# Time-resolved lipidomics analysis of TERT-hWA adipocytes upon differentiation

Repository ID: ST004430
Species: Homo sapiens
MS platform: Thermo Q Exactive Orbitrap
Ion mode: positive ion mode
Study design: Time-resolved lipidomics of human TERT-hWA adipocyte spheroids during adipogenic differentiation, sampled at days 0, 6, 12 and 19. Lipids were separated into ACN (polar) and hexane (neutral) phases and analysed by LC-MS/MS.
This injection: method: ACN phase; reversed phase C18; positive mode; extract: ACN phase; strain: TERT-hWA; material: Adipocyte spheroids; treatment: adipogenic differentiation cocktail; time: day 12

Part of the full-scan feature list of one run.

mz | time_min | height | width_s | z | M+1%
652.790 | 32.96 | 1.8e4 | 16 | - | -
720.778 | 32.96 | 1.5e4 | 13 | - | -
371.886 | 32.96 | 1.5e4 | 16 | - | -
274.943 | 32.96 | 1.5e4 | 30 | - | -
986.727 | 32.96 | 1.5e4 | 13 | - | -
273.946 | 32.96 | 1.5e4 | 27 | - | -
302.892 | 32.96 | 1.5e4 | 63 | - | -
410.917 | 32.96 | 1.4e4 | 11 | - | -
466.879 | 32.96 | 1.3e4 | 16 | - | -
369.887 | 32.96 | 1.3e4 | 22 | - | -
534.867 | 32.96 | 1.3e4 | 19 | - | -
578.804 | 33.01 | 6.1e4 | 24 | - | -
646.792 | 33.01 | 4.5e4 | 24 | - | -
482.865 | 33.01 | 4.2e4 | 27 | - | -
714.779 | 33.01 | 3.4e4 | 22 | - | -
562.819 | 33.01 | 3.3e4 | 27 | - | -
618.839 | 33.01 | 3.3e4 | 22 | - | -
628.861 | 33.01 | 3.0e4 | 27 | - | -
380.840 | 33.01 | 2.9e4 | 49 | - | -
312.852 | 33.01 | 2.5e4 | 52 | - | -
696.847 | 33.01 | 2.0e4 | 22 | - | -
838.780 | 33.01 | 1.6e4 | 19 | - | -
526.790 | 33.01 | 1.3e4 | 16 | - | -
450.824 | 33.01 | 1.2e4 | 19 | - | -
594.778 | 33.01 | 1.0e4 | 16 | - | -
476.308 | 33.01 | 1.0e4 | 46 | - | -
510.816 | 33.06 | 7.7e4 | 30 | - | -
494.831 | 33.06 | 4.3e4 | 35 | - | -
652.749 | 33.06 | 2.1e4 | 22 | - | -
636.763 | 33.06 | 1.5e4 | 22 | - | -
650.791 | 33.06 | 1.4e4 | 27 | - | -
398.892 | 33.06 | 1.4e4 | 35 | - | -
692.781 | 33.06 | 1.4e4 | 47 | - | -
720.737 | 33.06 | 1.4e4 | 19 | - | -
718.779 | 33.06 | 1.2e4 | 16 | - | -
314.847 | 33.06 | 1.1e4 | 33 | - | -
472.836 | 33.06 | 1.0e4 | 25 | - | -
453.862 | 33.06 | 9.9e3 | 25 | - | -
254.139 | 33.06 | 9.5e3 | 19 | - | -
414.878 | 33.10 | 4.8e4 | 30 | - | -
390.814 | 33.10 | 1.7e4 | 30 | - | -
770.792 | 33.10 | 1.7e4 | 22 | - | -
458.802 | 33.10 | 1.4e4 | 25 | - | -
285.891 | 33.10 | 1.3e4 | 44 | - | -
522.772 | 33.10 | 1.2e4 | 25 | - | -
776.749 | 33.10 | 1.2e4 | 19 | - | -
760.769 | 33.10 | 1.1e4 | 19 | - | -
254.176 | 33.10 | 8.3e3 | 44 | - | -
346.890 | 33.15 | 6.1e4 | 46 | 1 | 14
420.834 | 33.15 | 2.6e4 | 36 | - | -
454.784 | 33.15 | 1.2e4 | 38 | - | -
376.836 | 33.15 | 9.6e3 | 22 | - | -
538.165 | 33.15 | 9.1e3 | 25 | - | -
658.705 | 33.15 | 8.9e3 | 14 | - | -
402.903 | 33.19 | 1.7e4 | 87 | - | -
262.916 | 33.19 | 1.1e4 | 22 | - | -
374.218 | 33.19 | 8.6e3 | 47 | - | -
438.381 | 33.19 | 8.4e3 | 16 | - | -
544.834 | 33.24 | 1.5e4 | 71 | - | -
386.796 | 33.24 | 1.5e4 | 76 | - | -
538.879 | 33.24 | 1.1e4 | 41 | - | -
280.899 | 33.24 | 1.0e4 | 33 | - | -
351.855 | 33.24 | 1.0e4 | 66 | - | -
404.808 | 33.24 | 9.7e3 | 36 | - | -
714.719 | 33.24 | 9.1e3 | 19 | - | -
278.902 | 33.28 | 6.1e4 | 63 | - | -
352.846 | 33.28 | 4.2e4 | 47 | - | -
472.795 | 33.28 | 1.3e4 | 47 | - | -
612.824 | 33.28 | 1.3e4 | 41 | - | -
404.849 | 33.28 | 1.2e4 | 30 | - | -
408.860 | 33.28 | 1.0e4 | 36 | - | -
428.797 | 33.33 | 9.7e3 | 57 | - | -
380.265 | 33.33 | 9.2e3 | 22 | - | -
482.803 | 33.33 | 8.5e3 | 41 | - | -
330.864 | 33.38 | 2.9e4 | 60 | - | -
334.916 | 33.38 | 1.3e4 | 60 | - | -
338.255 | 33.38 | 1.0e4 | 38 | - | -
341.978 | 33.38 | 9.1e3 | 11 | - | -
381.899 | 33.38 | 8.3e3 | 25 | - | -
476.848 | 33.42 | 1.4e4 | 74 | - | -
470.892 | 33.42 | 1.4e4 | 57 | - | -
568.715 | 33.47 | 9.4e3 | 46 | - | -
262.202 | 33.47 | 8.6e3 | 27 | - | -
258.930 | 33.51 | 1.4e4 | 68 | - | -
578.690 | 33.51 | 9.4e3 | 52 | - | -
280.839 | 33.51 | 8.0e3 | 25 | - | -
377.883 | 33.51 | 8.0e3 | 16 | - | -
388.234 | 33.56 | 1.0e4 | 33 | - | -
285.206 | 33.56 | 7.2e3 | 25 | - | -
624.733 | 33.60 | 9.4e3 | 68 | - | -
638.703 | 33.65 | 1.2e4 | 57 | - | -
726.631 | 33.65 | 1.2e4 | 84 | - | -
360.906 | 33.65 | 1.1e4 | 71 | - | -
766.664 | 33.65 | 7.9e3 | 22 | - | -
315.909 | 33.69 | 1.1e4 | 52 | - | -
408.231 | 33.69 | 9.6e3 | 25 | - | -
341.862 | 33.69 | 9.3e3 | 41 | - | -
292.943 | 33.74 | 1.4e4 | 76 | - | -
660.685 | 33.74 | 1.2e4 | 55 | - | -
306.264 | 33.74 | 9.2e3 | 27 | - | -
497.833 | 33.74 | 9.0e3 | 38 | - | -
370.819 | 33.78 | 1.1e4 | 82 | - | -
636.704 | 33.78 | 1.1e4 | 95 | - | -
316.003 | 33.78 | 8.6e3 | 30 | - | -
279.033 | 33.83 | 1.4e4 | 73 | - | -
329.889 | 33.83 | 1.1e4 | 57 | - | -
283.867 | 33.83 | 1.1e4 | 95 | - | -
372.239 | 33.83 | 9.1e3 | 47 | - | -
418.245 | 33.83 | 8.5e3 | 36 | - | -
402.250 | 33.83 | 8.4e3 | 36 | - | -
446.766 | 33.88 | 1.3e4 | 76 | - | -
550.787 | 33.88 | 1.1e4 | 76 | - | -
464.287 | 33.88 | 1.0e4 | 41 | - | -
362.254 | 33.88 | 9.3e3 | 95 | - | -
338.218 | 33.88 | 9.3e3 | 19 | - | -
354.937 | 33.88 | 8.7e3 | 24 | - | -
566.771 | 33.92 | 1.9e4 | 87 | - | -
378.213 | 33.92 | 1.3e4 | 98 | - | -
646.730 | 33.92 | 1.2e4 | 93 | - | -
260.002 | 33.92 | 1.1e4 | 60 | - | -
296.875 | 33.92 | 1.1e4 | 54 | - | -
514.755 | 33.92 | 1.0e4 | 73 | - | -
337.891 | 33.92 | 8.8e3 | 19 | - | -
376.270 | 33.92 | 8.7e3 | 41 | - | -
504.746 | 33.97 | 1.0e4 | 49 | - | -
414.776 | 33.97 | 9.8e3 | 38 | - | -
516.699 | 33.97 | 9.7e3 | 25 | - | -
282.208 | 33.97 | 9.4e3 | 52 | - | -
389.947 | 33.97 | 8.8e3 | 30 | - | -
622.739 | 34.01 | 1.3e4 | 76 | - | -
342.963 | 34.01 | 1.1e4 | 71 | - | -
714.718 | 34.01 | 1.0e4 | 35 | - | -
704.649 | 34.01 | 1.0e4 | 60 | - | -
634.757 | 34.06 | 1.2e4 | 90 | - | -
267.232 | 34.06 | 1.0e4 | 32 | - | -
293.211 | 34.06 | 1.0e4 | 38 | - | -
316.929 | 34.06 | 9.3e3 | 25 | - | -
498.783 | 34.10 | 1.4e4 | 73 | - | -
618.775 | 34.10 | 1.2e4 | 66 | - | -
366.250 | 34.10 | 1.1e4 | 103 | - | -
282.906 | 34.15 | 1.3e4 | 73 | - | -
433.820 | 34.15 | 1.3e4 | 68 | - | -
526.728 | 34.15 | 1.1e4 | 60 | - | -
304.300 | 34.15 | 1.0e4 | 30 | - | -
267.121 | 34.15 | 9.7e3 | 27 | - | -
452.845 | 34.15 | 9.1e3 | 30 | - | -
256.264 | 34.15 | 8.6e3 | 16 | - | -
255.945 | 34.15 | 8.2e3 | 22 | - | -
328.285 | 34.19 | 1.1e4 | 76 | - | -
355.289 | 34.19 | 8.7e3 | 27 | - | -
344.186 | 34.19 | 8.0e3 | 19 | - | -
688.682 | 34.24 | 1.0e4 | 66 | - | -
259.153 | 34.24 | 9.5e3 | 35 | - | -
345.861 | 34.28 | 8.9e3 | 38 | - | -
282.243 | 34.28 | 8.3e3 | 24 | - | -
416.865 | 34.33 | 1.1e4 | 41 | - | -
600.672 | 34.37 | 9.4e3 | 87 | - | -
388.234 | 34.37 | 8.1e3 | 19 | - | -
418.245 | 34.42 | 9.5e3 | 32 | - | -
282.192 | 34.42 | 9.3e3 | 98 | - | -
370.808 | 34.42 | 9.0e3 | 27 | - | -
271.170 | 34.46 | 1.0e4 | 46 | - | -
356.849 | 34.46 | 9.6e3 | 68 | - | -
556.708 | 34.51 | 1.2e4 | 81 | - | -
347.966 | 34.51 | 9.5e3 | 76 | - | -
342.228 | 34.55 | 1.1e4 | 103 | - | -
285.132 | 34.55 | 9.4e3 | 16 | - | -
636.763 | 34.60 | 9.8e3 | 19 | - | -
